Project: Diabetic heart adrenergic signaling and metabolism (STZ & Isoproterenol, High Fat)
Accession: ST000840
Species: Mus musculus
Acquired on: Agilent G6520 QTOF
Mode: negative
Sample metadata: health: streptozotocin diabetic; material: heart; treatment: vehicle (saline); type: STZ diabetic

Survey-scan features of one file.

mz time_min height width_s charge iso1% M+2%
252.008 8.57 1.5e3 16 - - -
1072.576 8.59 1.8e3 40 - - -
1025.024 8.59 1.6e3 8 - - -
880.058 8.59 8.8e2 37 - - -
937.571 8.60 8.7e2 20 - - -
502.031 8.64 4.5e3 40 - - -
627.042 8.64 2.6e3 31 - - -
1135.583 8.64 2.4e3 33 - - -
228.151 8.64 1.1e3 13 - - -
1127.086 8.67 3.3e3 28 - - -
376.019 8.67 3.3e3 39 - - -
1064.084 8.67 1.6e3 30 2 71 -
999.890 8.67 1.5e3 15 - - -
158.074 8.67 1.2e3 11 - - -
130.080 8.67 1.1e3 26 - - -
1124.591 8.69 4.7e3 26 - - -
172.088 8.69 2.4e3 13 - - -
1003.072 8.69 1.8e3 33 - - -
1001.885 8.69 1.4e3 13 - - -
936.573 8.69 1.0e3 24 - - -
1136.080 8.70 4.1e3 37 1 53 -
503.027 8.70 2.9e3 37 - - -
1189.594 8.70 2.0e3 25 1 37 -
1190.080 8.70 1.2e3 16 - - -
1063.084 8.72 3.3e3 28 2 92 -
375.023 8.74 2.4e3 39 - - -
1074.573 8.74 1.2e3 36 - - -
1125.591 8.75 4.5e3 28 2 218 -
1022.060 8.75 4.3e3 44 - - -
1135.081 8.75 3.6e3 34 - - -
628.041 8.77 1.8e3 35 - - -
1137.568 8.77 1.5e3 39 1 47 -
1127.589 8.77 9.7e2 30 2 190 -
999.576 8.77 9.3e2 30 1 81 -
1198.089 8.79 3.4e3 36 2 176 -
1189.095 8.79 3.3e3 26 - - -
1136.581 8.79 2.3e3 36 - - -
1073.573 8.79 2.0e3 35 - - -
1138.079 8.79 9.1e2 35 - - -
128.025 8.82 4.0e3 9 - - -
395.082 8.82 8.2e2 7 - - -
1148.067 8.84 4.4e3 42 1 37 -
900.042 8.84 2.1e3 46 - - -
1024.055 8.84 1.9e3 18 1 75 -
1073.075 8.84 1.3e3 36 1 92 -
220.055 8.85 1.3e3 10 - - -
754.051 8.87 1.0e3 32 - - -
649.027 8.87 8.4e2 22 - - -
121.022 8.88 1.6e3 11 - - -
1146.571 8.88 1.0e3 45 - - -
913.510 8.90 2.2e3 64 - - -
887.493 8.95 3.4e3 65 - - -
1147.573 8.95 1.1e3 23 - - -
934.001 8.97 9.8e2 13 - - -
363.062 8.97 8.2e2 17 - - -
1168.051 8.98 4.8e3 19 1 37 48
206.001 9.00 3.1e3 50 - - -
173.108 9.00 1.6e3 12 - - -
1047.019 9.00 1.1e3 9 - - -
1157.053 9.00 9.1e2 11 1 89 47
1190.035 9.02 3.0e3 12 1 35 -
525.011 9.02 1.3e3 17 - - -
274.986 9.02 8.9e2 12 - - -
176.030 9.03 4.4e3 14 - - -
177.030 9.03 9.0e2 13 - - -
573.465 9.03 8.1e2 38 - - -
822.508 9.05 2.0e3 37 1 38 -
398.000 9.05 1.8e3 24 - - -
808.990 9.05 1.5e3 16 - - -
134.053 9.05 1.2e3 13 - - -
288.963 9.05 8.3e2 30 - - -
546.989 9.05 8.2e2 12 - - -
74.020 9.05 8.1e2 52 - - -
857.492 9.07 4.4e3 38 1 56 -
884.510 9.07 2.6e3 37 - - -
1192.030 9.07 1.6e3 12 1 35 25
554.123 9.07 1.1e3 57 - - -
457.975 9.07 1.1e3 12 - - -
312.999 9.07 8.9e2 10 - - -
1087.001 9.08 4.2e3 11 1 31 42
163.991 9.08 4.1e3 21 - - -
558.968 9.08 2.3e3 15 - - -
807.964 9.08 1.3e3 105 - - -
145.981 9.08 1.2e3 15 - - -
830.965 9.08 1.2e3 13 - - -
143.964 9.08 1.0e3 12 - - -
265.035 9.08 1.0e3 14 - - -
961.991 9.10 4.4e3 10 1 27 34
310.983 9.10 1.9e3 14 - - -
158.073 9.10 1.6e3 12 - - -
330.952 9.10 1.5e3 5 - - -
830.973 9.10 1.2e3 10 - - -
1108.984 9.12 2.8e3 9 1 27 36
433.958 9.12 1.7e3 15 - - -
117.050 9.12 1.5e3 9 - - -
188.083 9.12 1.5e3 12 - - -
125.102 9.12 1.0e3 7 - - -
983.970 9.13 4.1e3 12 1 31 34
1130.964 9.13 1.9e3 10 - - -
292.972 9.13 1.7e3 12 - - -
727.944 9.13 1.5e3 10 - - -
852.951 9.13 9.3e2 11 - - -
874.934 9.13 8.5e2 8 - - -
1005.957 9.15 3.1e3 9 1 28 42
1104.560 9.15 2.1e3 18 1 55 -
580.949 9.15 2.0e3 13 - - -
1132.965 9.15 1.1e3 9 - - -
170.073 9.15 9.3e2 10 - - -
608.012 9.15 9.2e2 8 - - -
1009.972 9.15 8.3e2 46 - - -
883.507 9.17 4.6e3 39 - - -
733.022 9.17 3.3e3 11 1 25 29
468.065 9.17 2.0e3 18 - - -
1152.947 9.17 1.7e3 7 1 45 42
572.461 9.17 1.6e3 35 - - -
277.203 9.17 9.4e2 13 - - -
214.133 9.17 8.5e2 10 - - -
622.934 9.18 4.1e3 11 1 14 50
821.506 9.18 3.8e3 33 - - -
769.927 9.18 2.6e3 10 - - -
880.014 9.18 1.4e3 11 - - -
771.924 9.18 1.3e3 9 - - -
629.065 9.18 1.3e3 13 - - -
308.019 9.18 1.3e3 18 - - -
918.919 9.18 1.1e3 8 - - -
1063.916 9.18 9.6e2 7 - - -
376.955 9.18 9.3e2 14 - - -
885.514 9.18 9.2e2 44 - - -
328.949 9.20 4.9e3 15 - - -
643.987 9.20 3.5e3 13 - - -
754.075 9.20 2.5e3 12 - - -
461.021 9.20 2.5e3 21 - - -
937.974 9.20 1.8e3 17 1 42 -
703.941 9.20 1.2e3 17 - - -
680.893 9.20 9.4e2 9 - - -
1125.612 9.20 8.3e2 20 - - -
285.086 9.20 8.2e2 14 - - -
790.981 9.22 2.2e3 10 - - -
701.943 9.22 1.4e3 12 - - -
859.500 9.22 1.2e3 49 - - -
850.935 9.22 1.1e3 7 - - -
232.035 9.22 1.1e3 6 - - -
286.089 9.22 9.6e2 13 - - -
682.887 9.22 8.5e2 9 - - -
321.071 9.23 3.9e3 18 - - -
598.476 9.23 2.2e3 48 1 41 -
812.036 9.23 1.9e3 13 - - -
909.483 9.23 1.5e3 19 1 54 -
489.116 9.23 1.2e3 18 - - -
482.074 9.25 4.3e3 22 - - -
665.040 9.25 3.7e3 17 1 22 -
354.017 9.25 1.7e3 29 - - -
129.033 9.25 1.6e3 20 - - -
533.899 9.25 1.4e3 14 - - -
386.906 9.25 1.3e3 16 - - -
535.896 9.25 1.2e3 14 - - -
922.122 9.25 1.1e3 8 - - -
277.205 9.25 1.0e3 39 - - -
848.940 9.25 9.6e2 9 - - -
67.026 9.25 9.2e2 24 - - -
644.993 9.25 8.9e2 9 - - -
615.052 9.25 8.8e2 15 - - -
269.090 9.25 8.6e2 14 - - -
775.129 9.27 2.2e3 15 - - -
556.950 9.27 1.9e3 25 - - -
608.078 9.27 1.3e3 14 - - -
629.524 9.27 1.2e3 19 - - -
814.028 9.27 1.1e3 12 - - -
351.999 9.28 4.3e3 22 - - -
520.046 9.28 3.0e3 18 - - -
869.986 9.28 1.1e3 18 - - -
574.467 9.28 1.0e3 55 - - -
1001.130 9.28 9.3e2 12 - - -
871.987 9.28 9.1e2 20 - - -
554.951 9.30 2.2e3 17 - - -
667.040 9.30 1.9e3 17 - - -
372.056 9.30 1.9e3 17 - - -
329.072 9.30 1.6e3 18 - - -
688.095 9.30 1.6e3 10 - - -
237.079 9.30 1.1e3 4 - - -
364.103 9.30 1.1e3 14 - - -
211.070 9.30 8.8e2 23 - - -
668.551 9.30 8.7e2 48 - - -
542.027 9.30 8.1e2 7 - - -
686.094 9.32 3.5e3 17 - - -
482.142 9.32 2.7e3 17 - - -
409.957 9.32 2.6e3 22 - - -
796.183 9.32 1.8e3 14 - - -
547.083 9.32 1.8e3 19 - - -
833.087 9.32 1.8e3 15 - - -
327.218 9.32 1.5e3 58 - - -
724.997 9.32 1.2e3 21 - - -
835.085 9.32 1.2e3 17 - - -
379.028 9.32 1.2e3 18 - - -
1015.527 9.32 1.1e3 34 1 69 -
483.074 9.32 1.0e3 20 - - -
1022.179 9.32 8.4e2 10 - - -
628.140 9.33 4.7e3 16 - - -
407.959 9.33 3.3e3 23 - - -
649.194 9.33 2.5e3 16 - - -
722.997 9.33 1.6e3 18 - - -
132.078 9.33 1.5e3 19 - - -
671.174 9.33 1.5e3 13 - - -
629.130 9.33 1.3e3 6 - - -
708.077 9.33 1.2e3 16 - - -
510.171 9.33 9.2e2 18 - - -
891.041 9.33 9.0e2 18 - - -
336.007 9.33 9.0e2 29 - - -
578.001 9.35 2.7e3 18 - - -
102.052 9.35 1.4e3 27 - - -
429.100 9.35 8.7e2 7 - - -
373.052 9.37 4.8e3 18 - - -
576.005 9.37 3.1e3 19 - - -
570.257 9.37 2.9e3 18 - - -
744.052 9.37 1.9e3 17 1 30 70
540.101 9.37 1.4e3 16 - - -
854.142 9.37 1.4e3 15 - - -
400.081 9.37 1.3e3 15 - - -
893.038 9.37 1.2e3 17 - - -
635.960 9.37 1.2e3 19 - - -
765.104 9.37 1.1e3 13 - - -
912.099 9.37 1.1e3 11 - - -
633.963 9.37 1.0e3 19 - - -
1036.578 9.37 9.7e2 24 1 72 -
657.011 9.37 8.9e2 16 - - -
561.083 9.38 2.5e3 16 - - -
540.031 9.38 2.3e3 16 - - -
597.060 9.38 2.2e3 15 1 32 86
397.054 9.38 2.2e3 23 - - -
707.149 9.38 2.1e3 13 - - -
232.037 9.38 1.9e3 21 - - -
650.122 9.38 1.8e3 14 - - -
504.055 9.38 1.7e3 22 - - -
172.052 9.38 1.6e3 17 - - -
183.006 9.38 1.4e3 30 - - -
351.007 9.38 1.3e3 11 - - -
930.529 9.38 1.3e3 24 1 55 -
144.058 9.38 1.3e3 20 - - -
600.474 9.38 9.8e2 75 - - -
709.144 9.38 9.2e2 12 - - -
875.191 9.38 8.7e2 9 - - -
767.097 9.38 8.5e2 17 - - -
371.984 9.40 2.6e3 31 - - -
541.099 9.40 2.4e3 16 - - -
260.967 9.40 1.7e3 26 - - -
488.965 9.40 1.4e3 18 - - -
149.025 9.40 9.8e2 27 - - -
729.128 9.40 9.7e2 14 - - -
465.916 9.40 9.1e2 22 - - -
655.016 9.40 9.0e2 15 - - -
429.013 9.42 4.1e3 18 - - -
431.008 9.42 3.0e3 17 - - -
129.035 9.42 1.3e3 8 - - -
915.523 9.42 1.2e3 34 1 59 -
358.066 9.42 1.1e3 18 - - -
621.039 9.42 8.5e2 13 - - -
758.272 9.43 1.4e3 13 - - -
563.077 9.43 1.1e3 12 - - -
467.914 9.43 9.8e2 24 - - -
415.019 9.45 2.5e3 19 - - -
263.017 9.45 1.5e3 13 - - -
715.238 9.45 1.4e3 18 1 40 -
262.965 9.45 1.3e3 17 - - -
583.065 9.45 1.2e3 17 - - -
542.029 9.45 1.1e3 8 - - -
309.055 9.45 9.4e2 21 - - -
306.986 9.45 8.5e2 20 - - -
127.144 9.45 8.4e2 8 - - -
590.228 9.47 4.3e3 16 1 37 14
486.971 9.47 1.2e3 17 - - -
619.039 9.47 1.2e3 14 - - -
737.222 9.47 1.2e3 14 - - -
373.981 9.47 1.2e3 23 - - -
417.019 9.47 9.6e2 15 - - -
765.502 9.47 9.5e2 29 - - -
991.924 9.47 8.3e2 78 - - -
562.076 9.47 8.1e2 5 - - -
450.994 9.48 1.6e3 18 - - -
452.990 9.48 1.1e3 16 - - -
648.186 9.48 1.1e3 15 - - -
626.201 9.48 1.0e3 19 - - -
264.983 9.50 3.7e3 21 - - -
204.053 9.50 1.8e3 11 - - -
282.949 9.50 1.6e3 11 - - -
463.024 9.50 1.3e3 21 - - -
599.210 9.50 1.2e3 53 - - -
429.107 9.50 1.2e3 44 - - -
472.974 9.50 9.5e2 8 - - -
794.525 9.50 9.4e2 30 - - -
512.962 9.50 8.8e2 10 - - -
411.973 9.51 1.4e3 32 - - -
150.009 9.51 1.4e3 27 - - -
266.980 9.51 1.3e3 22 - - -
562.011 9.51 9.9e2 11 - - -
284.946 9.51 8.7e2 12 - - -
211.067 9.51 8.4e2 84 - - -
455.010 9.53 1.5e3 31 - - -
477.944 9.53 1.4e3 26 - - -
846.460 9.53 1.3e3 8 - - -
429.943 9.53 1.2e3 23 - - -
629.524 9.53 1.2e3 63 - - -
208.037 9.53 8.8e2 12 - - -
312.986 9.55 2.9e3 18 - - -
599.479 9.55 8.8e2 46 - - -
612.211 9.55 8.7e2 15 - - -
282.946 9.56 1.3e3 10 - - -
390.904 9.56 1.1e3 32 - - -
469.928 9.56 9.7e2 16 - - -
405.139 9.58 3.2e3 55 1 41 -
370.943 9.58 1.9e3 15 - - -
436.913 9.58 1.8e3 20 - - -
378.957 9.58 1.8e3 20 - - -
544.247 9.58 1.7e3 19 1 47 -
332.951 9.58 1.2e3 11 - - -
832.549 9.58 1.0e3 52 - - -
330.953 9.60 3.9e3 25 - - -
324.937 9.60 1.0e3 10 - - -
322.937 9.60 1.0e3 19 - - -
375.913 9.60 9.7e2 9 - - -
418.950 9.60 9.0e2 18 - - -
446.864 9.60 8.6e2 16 - - -
578.940 9.60 8.6e2 6 - - -
390.908 9.60 8.3e2 17 - - -
116.958 9.61 2.7e3 15 - - -
138.048 9.61 2.0e3 18 - - -
388.906 9.61 1.9e3 27 - - -
896.561 9.61 1.6e3 80 - - -
282.239 9.61 1.1e3 41 - - -
769.462 9.63 1.3e3 24 - - -
784.460 9.63 9.7e2 35 - - -
222.922 9.63 8.8e2 9 - - -
287.918 9.65 2.7e3 27 - - -
269.952 9.65 2.1e3 16 - - -
864.546 9.65 1.7e3 73 - - -
154.938 9.65 1.0e3 28 - - -
792.544 9.65 8.7e2 83 - - -
525.282 9.66 1.6e3 15 1 27 -
829.475 9.66 1.5e3 44 1 75 -
974.574 9.66 1.0e3 49 1 57 -
494.872 9.66 9.7e2 20 - - -
542.875 9.66 9.5e2 18 - - -
248.962 9.66 8.7e2 25 - - -
335.922 9.68 1.7e3 19 - - -
248.883 9.68 1.7e3 25 - - -
428.897 9.68 1.1e3 16 - - -
779.460 9.68 9.5e2 66 1 45 -
272.073 9.68 9.4e2 21 - - -
125.001 9.70 4.3e3 14 - - -
393.878 9.70 1.9e3 19 - - -
546.260 9.70 1.7e3 16 - - -
327.909 9.70 1.7e3 25 - - -
198.953 9.70 1.4e3 30 - - -
285.086 9.70 1.1e3 33 - - -
204.903 9.70 9.2e2 29 - - -
895.562 9.71 4.6e3 76 - - -
286.878 9.71 3.0e3 22 - - -
865.549 9.71 1.1e3 63 - - -
851.458 9.71 8.1e2 29 - - -
228.920 9.73 4.1e3 21 - - -
352.847 9.73 2.0e3 18 - - -
304.842 9.73 2.0e3 21 - - -
162.951 9.73 1.9e3 24 - - -
180.998 9.73 1.8e3 36 - - -
345.874 9.73 1.5e3 25 - - -
400.852 9.73 1.4e3 16 - - -
229.960 9.73 1.2e3 27 - - -
182.913 9.73 1.0e3 10 - - -
451.840 9.73 1.0e3 16 - - -
251.018 9.73 9.7e2 14 - - -
801.444 9.73 9.7e2 27 - - -
375.910 9.73 9.1e2 12 - - -
180.917 9.75 2.9e3 30 - - -
164.969 9.75 1.7e3 23 - - -
306.840 9.75 1.3e3 25 - - -
328.951 9.75 1.2e3 15 - - -
329.912 9.75 1.1e3 21 - - -
270.930 9.75 1.1e3 29 - - -
138.935 9.75 1.0e3 25 - - -
288.881 9.75 9.1e2 12 - - -
268.913 9.75 8.6e2 6 - - -
294.890 9.76 2.8e3 20 - - -
246.965 9.76 1.8e3 20 - - -
204.959 9.76 1.6e3 27 - - -
347.873 9.76 1.3e3 26 - - -
222.922 9.76 1.2e3 14 - - -
156.947 9.76 1.1e3 31 - - -
231.970 9.76 1.1e3 13 - - -
98.946 9.76 9.0e2 36 - - -
385.866 9.76 8.9e2 25 - - -
116.961 9.78 3.2e3 45 - - -
965.969 9.78 1.7e3 66 - - -
334.882 9.78 1.4e3 15 - - -
539.125 9.78 1.2e3 17 - - -
387.870 9.78 8.9e2 23 - - -
395.882 9.78 8.8e2 14 - - -
458.810 9.78 8.5e2 17 - - -
176.974 9.80 2.6e3 40 - - -
344.834 9.80 1.0e3 22 - - -
872.517 9.80 9.4e2 28 - - -
635.186 9.81 1.2e3 52 - - -
